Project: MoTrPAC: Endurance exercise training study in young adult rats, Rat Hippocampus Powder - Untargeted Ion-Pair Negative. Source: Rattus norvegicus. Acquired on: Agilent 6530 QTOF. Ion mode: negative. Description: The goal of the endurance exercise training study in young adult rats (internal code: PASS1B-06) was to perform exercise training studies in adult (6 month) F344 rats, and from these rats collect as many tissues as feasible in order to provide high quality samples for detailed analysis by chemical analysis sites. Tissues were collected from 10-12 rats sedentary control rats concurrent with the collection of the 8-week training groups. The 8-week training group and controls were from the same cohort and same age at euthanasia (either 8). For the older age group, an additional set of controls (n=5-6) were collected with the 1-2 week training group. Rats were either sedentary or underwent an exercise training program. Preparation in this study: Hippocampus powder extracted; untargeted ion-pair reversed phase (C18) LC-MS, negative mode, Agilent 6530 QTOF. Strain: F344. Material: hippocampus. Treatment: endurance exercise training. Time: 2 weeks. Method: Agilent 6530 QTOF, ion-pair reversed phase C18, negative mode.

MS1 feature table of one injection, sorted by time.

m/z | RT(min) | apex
528.474 | 15.27 | 2.1e3
1019.650 | 15.27 | 2.1e3
622.236 | 15.27 | 1.9e3
652.384 | 15.27 | 1.6e3
720.404 | 15.27 | 1.5e3
610.315 | 15.27 | 1.4e3
792.189 | 15.27 | 1.3e3
753.386 | 15.27 | 1.2e3
1126.615 | 15.27 | 1.1e3
877.163 | 15.27 | 9.7e2
970.134 | 15.29 | 3.6e3
1075.694 | 15.29 | 3.0e3
633.353 | 15.29 | 2.4e3
1032.590 | 15.29 | 2.2e3
1024.646 | 15.29 | 2.1e3
1023.647 | 15.29 | 1.9e3
1117.565 | 15.29 | 1.1e3
1160.675 | 15.29 | 1.0e3
668.629 | 15.29 | 1.0e3
1041.636 | 15.29 | 1.0e3
721.328 | 15.31 | 4.4e3
1134.656 | 15.31 | 3.8e3
724.303 | 15.31 | 3.5e3
950.385 | 15.31 | 3.4e3
227.203 | 15.31 | 2.9e3
809.281 | 15.31 | 2.5e3
630.377 | 15.31 | 2.0e3
803.331 | 15.31 | 2.0e3
806.499 | 15.31 | 1.8e3
530.309 | 15.31 | 1.5e3
605.479 | 15.31 | 1.4e3
624.319 | 15.31 | 1.4e3
891.283 | 15.31 | 1.1e3
800.357 | 15.31 | 9.9e2
718.354 | 15.32 | 3.8e3
806.305 | 15.32 | 2.4e3
1131.681 | 15.32 | 2.2e3
472.233 | 15.32 | 1.6e3
888.307 | 15.32 | 1.2e3
979.234 | 15.32 | 1.1e3
792.485 | 15.32 | 1.0e3
618.301 | 15.32 | 1.0e3
491.323 | 15.32 | 1.0e3
894.260 | 15.32 | 9.7e2
1152.164 | 15.34 | 4.2e3
143.992 | 15.34 | 3.2e3
1045.666 | 15.34 | 2.7e3
1067.650 | 15.34 | 1.6e3
485.282 | 15.34 | 1.4e3
569.344 | 15.34 | 1.2e3
802.447 | 15.34 | 1.2e3
1023.486 | 15.34 | 1.2e3
572.317 | 15.36 | 3.6e3
1052.336 | 15.36 | 2.1e3
569.337 | 15.36 | 1.9e3
641.331 | 15.36 | 1.6e3
894.253 | 15.36 | 1.4e3
1152.627 | 15.36 | 1.2e3
742.273 | 15.36 | 1.2e3
699.385 | 15.36 | 1.1e3
823.614 | 15.36 | 1.1e3
820.519 | 15.36 | 9.9e2
506.291 | 15.37 | 2.3e3
484.365 | 15.37 | 2.0e3
487.341 | 15.37 | 1.3e3
1143.582 | 15.37 | 1.2e3
982.673 | 15.37 | 1.0e3
161.094 | 15.37 | 9.6e2
321.211 | 15.37 | 9.3e2
1058.605 | 15.39 | 2.3e3
818.204 | 15.39 | 1.6e3
562.313 | 15.39 | 1.1e3
561.302 | 15.39 | 1.0e3
710.418 | 15.39 | 9.9e2
421.238 | 15.39 | 9.6e2
648.251 | 15.41 | 3.1e3
729.385 | 15.41 | 2.5e3
999.644 | 15.41 | 2.0e3
733.227 | 15.41 | 1.7e3
713.401 | 15.41 | 1.4e3
903.180 | 15.41 | 1.3e3
645.285 | 15.41 | 1.2e3
1084.619 | 15.41 | 1.2e3
988.160 | 15.41 | 1.1e3
744.372 | 15.41 | 1.1e3
835.296 | 15.41 | 1.1e3
545.284 | 15.41 | 9.9e2
947.521 | 15.41 | 9.6e2
1104.686 | 15.42 | 4.2e3
395.251 | 15.42 | 1.8e3
748.549 | 15.42 | 1.3e3
435.252 | 15.42 | 1.2e3
469.028 | 15.42 | 1.0e3
788.614 | 15.42 | 1.0e3
715.363 | 15.42 | 9.6e2
1093.202 | 15.44 | 4.3e3
1189.663 | 15.44 | 2.5e3
494.328 | 15.44 | 1.4e3
678.398 | 15.44 | 1.4e3
634.359 | 15.44 | 1.2e3
112.986 | 15.44 | 9.8e2
744.365 | 15.44 | 9.7e2
1178.177 | 15.46 | 3.2e3
511.305 | 15.46 | 2.6e3
933.556 | 15.46 | 1.7e3
747.343 | 15.46 | 1.7e3
821.434 | 15.46 | 1.6e3
696.382 | 15.46 | 1.4e3
566.355 | 15.46 | 1.4e3
930.579 | 15.46 | 1.1e3
928.485 | 15.46 | 9.8e2
677.455 | 15.47 | 3.8e3
494.214 | 15.47 | 3.6e3
491.239 | 15.47 | 2.6e3
655.473 | 15.47 | 2.3e3
576.217 | 15.47 | 1.7e3
963.517 | 15.47 | 1.2e3
509.145 | 15.47 | 1.1e3
439.276 | 15.47 | 1.1e3
854.254 | 15.49 | 2.9e3
984.152 | 15.49 | 2.4e3
681.323 | 15.49 | 2.4e3
335.221 | 15.49 | 1.5e3
497.187 | 15.49 | 1.2e3
683.387 | 15.49 | 9.8e2
338.195 | 15.49 | 9.3e2
769.276 | 15.51 | 3.9e3
725.324 | 15.51 | 2.6e3
681.372 | 15.51 | 2.1e3
253.218 | 15.51 | 1.6e3
1109.186 | 15.51 | 1.2e3
704.374 | 15.51 | 1.2e3
1024.208 | 15.51 | 1.1e3
1194.161 | 15.51 | 1.1e3
740.402 | 15.51 | 1.1e3
725.388 | 15.51 | 1.0e3
1049.502 | 15.51 | 9.9e2
390.313 | 15.51 | 9.6e2
664.375 | 15.51 | 9.4e2
939.230 | 15.52 | 2.2e3
608.322 | 15.52 | 2.1e3
776.194 | 15.52 | 1.8e3
707.391 | 15.52 | 1.4e3
946.149 | 15.52 | 1.3e3
858.478 | 15.52 | 1.3e3
537.320 | 15.52 | 1.2e3
483.300 | 15.52 | 1.2e3
654.364 | 15.52 | 1.2e3
578.349 | 15.52 | 1.1e3
630.310 | 15.52 | 1.0e3
743.444 | 15.52 | 1.0e3
676.345 | 15.52 | 9.9e2
521.260 | 15.54 | 3.1e3
606.238 | 15.54 | 2.3e3
909.558 | 15.54 | 1.9e3
544.283 | 15.54 | 1.7e3
925.544 | 15.54 | 1.6e3
579.438 | 15.54 | 1.5e3
738.425 | 15.54 | 1.4e3
861.171 | 15.54 | 1.3e3
1031.125 | 15.54 | 9.7e2
549.243 | 15.56 | 4.2e3
555.190 | 15.56 | 3.9e3
558.260 | 15.56 | 3.1e3
558.166 | 15.56 | 3.0e3
640.169 | 15.56 | 2.3e3
691.216 | 15.56 | 2.0e3
883.540 | 15.56 | 1.7e3
762.506 | 15.56 | 1.4e3
880.566 | 15.56 | 1.2e3
698.387 | 15.56 | 9.9e2
796.437 | 15.57 | 3.3e3
631.256 | 15.57 | 3.1e3
1037.679 | 15.57 | 2.5e3
716.235 | 15.57 | 2.3e3
1040.656 | 15.57 | 2.1e3
634.220 | 15.57 | 2.0e3
793.461 | 15.57 | 1.8e3
637.194 | 15.57 | 1.6e3
884.388 | 15.57 | 1.6e3
541.325 | 15.57 | 1.6e3
704.412 | 15.57 | 1.5e3
886.191 | 15.57 | 1.4e3
725.146 | 15.57 | 1.4e3
726.392 | 15.57 | 1.3e3
881.414 | 15.57 | 1.3e3
643.237 | 15.57 | 1.3e3
690.394 | 15.57 | 1.3e3
643.142 | 15.57 | 1.2e3
1056.145 | 15.57 | 1.1e3
722.172 | 15.57 | 9.6e2
470.257 | 15.59 | 4.3e3
799.411 | 15.59 | 3.6e3
609.277 | 15.59 | 3.3e3
546.290 | 15.59 | 2.0e3
801.215 | 15.59 | 1.8e3
971.865 | 15.59 | 1.8e3
878.438 | 15.59 | 1.1e3
971.169 | 15.59 | 1.1e3
485.144 | 15.61 | 4.1e3
